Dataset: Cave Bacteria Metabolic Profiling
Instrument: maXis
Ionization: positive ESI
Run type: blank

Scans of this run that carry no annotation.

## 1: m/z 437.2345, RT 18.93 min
```
m=172.1009 h=5
m=184.8901 h=8
m=185.8839 h=5
m=233.0804 h=6
m=234.1642 h=5
m=250.1702 h=5
m=295.1934 h=5
m=321.2674 h=5
m=343.2472 h=5
m=437.2349 h=100
```

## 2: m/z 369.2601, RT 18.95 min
```
m=123.1154 h=11
m=125.0860 h=10
m=133.0960 h=13
m=172.0905 h=15
m=177.1098 h=11
m=184.8881 h=27
m=188.8398 h=11
m=205.2091 h=11
m=327.2286 h=21
m=369.2624 h=100
```

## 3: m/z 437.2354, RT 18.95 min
```
m=101.0591 h=9
m=165.0835 h=8
m=172.0983 h=14
m=184.8881 h=28
m=214.2602 h=8
m=288.9022 h=8
m=327.1767 h=9
m=378.1812 h=8
m=435.2099 h=8
m=437.2351 h=100
```

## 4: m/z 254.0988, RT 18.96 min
```
m=87.0398 h=10
m=95.8991 h=13
m=99.0410 h=10
m=147.9744 h=11
m=158.0796 h=10
m=172.0952 h=100
m=173.0959 h=12
m=174.1022 h=12
m=220.0121 h=14
m=236.1944 h=11
```

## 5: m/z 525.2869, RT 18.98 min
```
m=107.0668 h=8
m=173.1037 h=9
m=184.8867 h=34
m=254.0966 h=14
m=267.0494 h=8
m=295.1831 h=8
m=301.1399 h=9
m=324.1562 h=9
m=522.5844 h=13
m=525.2863 h=100
```

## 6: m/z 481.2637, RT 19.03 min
```
m=158.0821 h=5
m=169.0324 h=5
m=172.0899 h=10
m=184.8910 h=7
m=219.0403 h=6
m=330.8328 h=6
m=343.2178 h=7
m=344.2289 h=5
m=425.3395 h=5
m=481.2618 h=100
```

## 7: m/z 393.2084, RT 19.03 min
```
m=123.1152 h=11
m=135.0825 h=10
m=150.1929 h=10
m=172.0957 h=18
m=179.0410 h=12
m=184.8565 h=11
m=189.0503 h=11
m=347.2214 h=13
m=391.2815 h=16
m=393.2095 h=100
```

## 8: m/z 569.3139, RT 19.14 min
```
m=158.9579 h=12
m=176.0979 h=11
m=184.8866 h=13
m=209.1085 h=10
m=226.9512 h=15
m=227.9608 h=11
m=301.2104 h=14
m=311.2863 h=10
m=436.0729 h=11
m=569.3148 h=100
```

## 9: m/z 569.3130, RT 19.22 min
```
m=95.0793 h=9
m=160.0903 h=8
m=184.8870 h=16
m=226.9492 h=11
m=229.9793 h=10
m=300.8520 h=8
m=408.7454 h=8
m=523.4491 h=8
m=567.2093 h=8
m=569.3135 h=100
```

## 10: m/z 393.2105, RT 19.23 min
```
m=120.9857 h=11
m=129.0723 h=11
m=139.9963 h=11
m=149.0266 h=14
m=153.0639 h=11
m=183.0447 h=10
m=184.8872 h=22
m=256.0807 h=11
m=347.2026 h=12
m=393.2095 h=100
```

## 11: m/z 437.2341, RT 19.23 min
```
m=153.0688 h=9
m=162.9971 h=7
m=184.8886 h=9
m=185.8848 h=13
m=210.0179 h=7
m=252.8710 h=24
m=391.2733 h=8
m=395.1993 h=8
m=435.2931 h=8
m=437.2339 h=100
```

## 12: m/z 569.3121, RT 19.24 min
```
m=134.0332 h=9
m=147.1172 h=9
m=226.9614 h=16
m=228.9283 h=10
m=230.9871 h=9
m=242.8453 h=10
m=338.3371 h=10
m=346.7895 h=10
m=474.1845 h=9
m=569.3120 h=100
```

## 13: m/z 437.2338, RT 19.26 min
```
m=116.9889 h=7
m=129.0813 h=7
m=177.0383 h=6
m=184.8888 h=23
m=207.1729 h=6
m=253.8703 h=6
m=279.8451 h=6
m=399.3278 h=6
m=418.1302 h=7
m=437.2347 h=100
```

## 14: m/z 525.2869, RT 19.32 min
```
m=182.9024 h=8
m=184.8874 h=26
m=207.0955 h=8
m=252.8711 h=14
m=322.8617 h=8
m=346.7929 h=11
m=445.7355 h=9
m=522.5962 h=11
m=523.2728 h=10
m=525.2867 h=100
```

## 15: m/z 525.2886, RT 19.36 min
```
m=172.7928 h=7
m=184.8911 h=9
m=186.1237 h=7
m=193.7890 h=7
m=252.8771 h=9
m=253.9512 h=8
m=285.8133 h=7
m=298.7906 h=7
m=361.3263 h=7
m=525.2867 h=100
```

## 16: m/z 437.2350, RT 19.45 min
```
m=158.0798 h=9
m=184.8895 h=11
m=185.8878 h=9
m=225.1100 h=9
m=233.8938 h=10
m=268.1683 h=11
m=347.1920 h=10
m=392.0371 h=9
m=435.1736 h=12
m=437.2372 h=100
```

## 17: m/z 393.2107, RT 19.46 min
```
m=127.0032 h=10
m=137.0977 h=10
m=158.9940 h=10
m=166.0863 h=11
m=175.9980 h=10
m=184.9874 h=12
m=239.0536 h=10
m=313.1628 h=13
m=330.8150 h=11
m=393.2072 h=100
```

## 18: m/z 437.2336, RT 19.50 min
```
m=83.8871 h=10
m=154.9710 h=9
m=159.0859 h=9
m=184.8863 h=13
m=227.1784 h=10
m=329.9693 h=9
m=372.1866 h=9
m=392.1628 h=9
m=435.2152 h=12
m=437.2342 h=100
```

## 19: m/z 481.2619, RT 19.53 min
```
m=166.0555 h=8
m=172.0970 h=15
m=197.1237 h=7
m=252.1329 h=9
m=254.0936 h=10
m=335.1385 h=7
m=359.1944 h=7
m=360.2501 h=9
m=371.7994 h=8
m=481.2622 h=100
```

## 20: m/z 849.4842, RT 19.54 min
```
m=155.0070 h=9
m=244.8446 h=8
m=252.8783 h=7
m=299.2585 h=100
m=300.2613 h=20
m=348.9646 h=7
m=435.2517 h=17
m=523.4740 h=7
m=562.6221 h=7
m=570.6661 h=11
```

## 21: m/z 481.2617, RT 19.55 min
```
m=113.1319 h=5
m=117.0514 h=5
m=143.9831 h=6
m=158.0822 h=8
m=177.0121 h=6
m=251.8837 h=5
m=349.0538 h=6
m=383.7064 h=5
m=466.2369 h=6
m=481.2639 h=100
```

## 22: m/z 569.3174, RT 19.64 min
```
m=158.9682 h=17
m=234.0883 h=11
m=293.1820 h=11
m=305.8863 h=11
m=323.1158 h=12
m=389.4789 h=12
m=397.7607 h=11
m=441.9587 h=11
m=553.7788 h=11
m=569.3144 h=100
```

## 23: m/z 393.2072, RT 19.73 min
```
m=100.9673 h=24
m=102.9483 h=13
m=140.0884 h=16
m=145.0201 h=15
m=171.0153 h=15
m=172.0906 h=20
m=298.9968 h=15
m=301.0523 h=14
m=309.1552 h=14
m=393.2105 h=100
```

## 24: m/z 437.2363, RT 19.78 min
```
m=115.9656 h=9
m=147.1149 h=9
m=160.9820 h=8
m=181.0066 h=9
m=189.0175 h=8
m=206.8784 h=9
m=209.8913 h=9
m=240.8331 h=9
m=425.8316 h=8
m=437.2364 h=100
```

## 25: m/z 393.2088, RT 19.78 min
```
m=116.9746 h=18
m=170.9915 h=29
m=174.9885 h=25
m=290.8923 h=18
m=293.0560 h=27
m=309.1584 h=19
m=329.0757 h=19
m=329.1672 h=18
m=347.1894 h=25
m=393.2085 h=100
```

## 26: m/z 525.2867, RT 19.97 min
```
m=178.9585 h=12
m=203.9922 h=12
m=267.8492 h=12
m=325.8226 h=10
m=390.8097 h=11
m=461.0874 h=16
m=461.2197 h=11
m=472.0058 h=11
m=503.1303 h=11
m=525.2893 h=100
```

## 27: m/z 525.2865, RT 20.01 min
```
m=220.8996 h=8
m=238.9079 h=8
m=313.2125 h=8
m=336.3570 h=9
m=381.7638 h=9
m=385.1269 h=14
m=410.2400 h=8
m=435.4532 h=8
m=459.1240 h=9
m=525.2864 h=100
```
